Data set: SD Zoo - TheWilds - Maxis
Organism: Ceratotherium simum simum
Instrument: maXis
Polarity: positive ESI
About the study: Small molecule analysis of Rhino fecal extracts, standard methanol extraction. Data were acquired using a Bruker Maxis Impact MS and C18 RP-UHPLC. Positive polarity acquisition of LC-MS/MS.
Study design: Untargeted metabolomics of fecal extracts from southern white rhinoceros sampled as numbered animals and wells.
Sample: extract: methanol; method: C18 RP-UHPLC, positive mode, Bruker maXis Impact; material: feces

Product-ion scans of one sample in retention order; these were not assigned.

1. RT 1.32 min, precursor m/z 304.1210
101.0610 13
169.0856 7
180.1011 30
186.0507 8
194.1191 20
206.0828 11
210.1122 9
229.0732 8
256.0966 7
258.1135 10
286.1084 34
287.1078 7
288.1067 7
304.1223 100

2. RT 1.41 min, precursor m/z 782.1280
144.0808 100
145.0851 10
161.1057 16
162.1128 5
622.0281 18

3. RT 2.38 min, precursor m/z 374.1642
105.0721 6
121.0637 8
130.0847 8
151.0748 15
175.0570 6
181.0662 8
193.0683 13
194.0676 5
328.1605 14
329.1582 6
338.1414 8
356.1523 37
357.1559 12
374.1623 100

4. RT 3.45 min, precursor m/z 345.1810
118.0657 16
162.0557 6
218.1174 18
227.0826 4
245.1277 14
255.0763 11
255.1145 5
269.0926 6
283.1094 19
293.0914 7
311.1032 32
329.1134 30
330.1211 4
345.1809 100

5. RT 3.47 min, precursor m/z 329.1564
107.0475 13
121.0282 8
123.0442 13
145.0630 8
219.0821 13
221.0965 19
235.0776 6
237.0920 26
247.0759 100
248.0788 31
265.0870 32
266.0851 11
275.0707 10
293.0893 9

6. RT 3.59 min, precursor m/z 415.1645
153.0215 3
171.0348 5
189.0428 4
207.0559 5
209.0478 15
209.0761 5
227.0594 52
228.0644 6
245.0703 100
246.0736 13
263.0803 80
264.0836 10
281.0880 6
415.1623 6

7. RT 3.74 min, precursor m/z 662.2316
225.0912 1
249.0916 3
253.0838 3
254.0923 1
267.1020 22
268.1036 3
277.0871 3
285.1123 3
295.0966 100
296.1004 19
297.1019 3
313.1068 13
314.1106 2

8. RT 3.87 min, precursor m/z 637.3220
245.1268 5
287.1393 30
288.1404 5
305.1489 33
306.1543 6
343.1648 37
344.1735 100
345.1749 20
469.2547 25
470.2669 4
489.1235 5
512.2369 17
513.2419 5
637.3217 36

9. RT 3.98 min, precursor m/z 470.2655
126.0899 6
153.0182 7
165.0497 6
166.0859 18
209.0400 5
267.1177 8
269.1313 8
277.0989 5
285.1593 5
324.2536 7
344.1717 15
345.1806 100
346.1858 24
470.2640 53

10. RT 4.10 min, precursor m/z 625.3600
344.1722 5
393.9710 4
413.9785 3
468.2498 10
469.2505 3
475.9948 3
477.9890 5
540.0055 12
541.0077 3
558.0148 5
593.3334 7
594.3345 3
622.0279 100
623.0313 25

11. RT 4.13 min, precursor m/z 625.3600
344.1734 6
393.9709 2
455.9863 3
468.2494 16
469.2536 5
475.9934 3
477.9906 6
540.0063 13
541.0095 3
558.0165 4
593.3332 12
594.3363 4
622.0294 100
623.0324 21

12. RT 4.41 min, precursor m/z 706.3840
137.0533 7
163.0742 6
179.1122 5
180.1019 5
181.0842 6
343.1660 7
393.1558 7
399.1797 7
415.0805 6
581.3004 17
582.3016 11
643.9606 5
644.0018 7
706.3820 100

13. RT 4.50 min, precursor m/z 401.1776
107.0495 9
123.0429 5
123.0830 4
135.1160 4
147.1203 5
171.1143 4
197.0802 7
199.0617 4
206.1172 10
289.0960 100
290.1020 18

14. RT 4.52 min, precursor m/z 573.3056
148.0754 15
227.1552 7
239.1551 5
241.1686 14
243.1854 17
255.1851 100
256.1864 18
269.1308 9
313.1156 7
389.2477 14
390.2471 8
555.2951 24
556.2944 12
573.3016 24

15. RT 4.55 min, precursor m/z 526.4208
114.0922 6
133.1021 3
140.1450 4
165.0546 4
199.1804 3
287.0550 3
315.0536 4
316.0620 7
331.0807 100
332.0845 23
333.0753 3
467.3806 10
523.3004 3
526.4211 81

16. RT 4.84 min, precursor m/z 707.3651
193.0842 10
211.0856 8
290.1065 15
397.1876 10
415.1799 6
439.1874 20
457.2057 15
458.2088 7
564.2708 12
568.2704 6
582.2827 45
583.2920 13
689.3550 8
707.3622 100

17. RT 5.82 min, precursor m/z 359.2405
95.0864 6
107.0852 5
159.1123 6
161.1331 6
359.2398 100

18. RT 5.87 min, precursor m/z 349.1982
157.0180 5
221.0774 3
293.1310 3
349.1989 100

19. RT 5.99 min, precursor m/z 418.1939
134.9433 20
152.9529 10
277.1799 13
281.1797 26
295.1939 28
299.1876 44
313.2058 36
317.2020 81
318.2048 11
359.1519 12
377.1656 65
378.1740 24
395.1783 100
413.1880 32

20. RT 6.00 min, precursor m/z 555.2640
123.0416 12
137.0572 11
181.0829 20
197.0762 8
237.1126 10
255.1191 9
311.1483 8
383.1845 23
395.1775 9
483.2735 8
509.2266 7
527.2679 6
553.2767 13
555.2576 100

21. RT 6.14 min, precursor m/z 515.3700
121.0674 6
123.0407 6
137.0580 4
193.0842 7
195.0992 7
197.0783 8
223.0937 6
237.1094 10
255.1186 7
277.1439 5
423.1877 5
515.3715 100

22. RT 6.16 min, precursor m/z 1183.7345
340.1943 2
351.2606 2
469.2064 2
469.3289 2
479.3567 2
505.2528 2
542.3213 2
569.2756 2
601.3690 3
602.3566 2
804.4533 3
932.5499 2
1183.7346 100

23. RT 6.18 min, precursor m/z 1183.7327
123.0424 1
183.1470 2
211.1454 2
340.1787 2
453.2756 1
555.3792 2
569.2764 2
601.3749 3
804.4383 3
805.4504 1
932.5703 2
933.5469 2
1155.7434 2
1183.7356 100

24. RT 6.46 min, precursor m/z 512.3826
123.0425 9
123.0801 7
179.0657 8
193.0842 8
197.0794 7
211.0924 7
237.1107 8
267.1211 7
327.2939 8
452.2154 7
455.3169 17
477.2946 28
478.3063 10
512.3802 100

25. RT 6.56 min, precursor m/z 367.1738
107.0842 7
123.0418 13
124.0874 4
125.0205 4
137.0568 9
165.0870 5
193.0839 4
209.0767 8
237.1089 14
319.2659 6
347.2558 56
348.2627 16
365.1367 7
365.2689 100

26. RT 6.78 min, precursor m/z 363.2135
93.0703 4
123.1200 6
363.2146 100

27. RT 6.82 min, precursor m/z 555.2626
177.0896 3
237.1090 4
327.1447 3
451.2149 3
465.2298 15
509.2603 3
523.2675 10
524.2479 3
525.2792 7
526.2888 2
535.2628 4
552.2694 9
553.2807 100
555.2595 58

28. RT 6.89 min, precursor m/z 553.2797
451.2098 3
465.2254 3
479.2836 3
481.3015 4
508.2543 3
522.2259 19
523.2358 8
523.2777 8
524.2393 4
525.2859 4
533.2726 3
551.2673 100
551.3574 9
553.2819 66

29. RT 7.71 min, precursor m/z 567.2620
123.0421 7
237.1116 7
495.2798 13
496.2834 5
510.2255 11
523.2714 31
524.2411 40
525.2494 8
538.2652 4
539.2645 19
540.2679 4
549.2573 6
565.2914 6
567.2619 100

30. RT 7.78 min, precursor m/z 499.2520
121.0616 37
123.0404 100
123.0779 33
137.0579 24
181.0795 23
195.0982 34
197.0740 37
235.1313 34
237.1090 63
251.1255 51
255.1180 57
295.1520 48
335.1893 24
497.2474 34
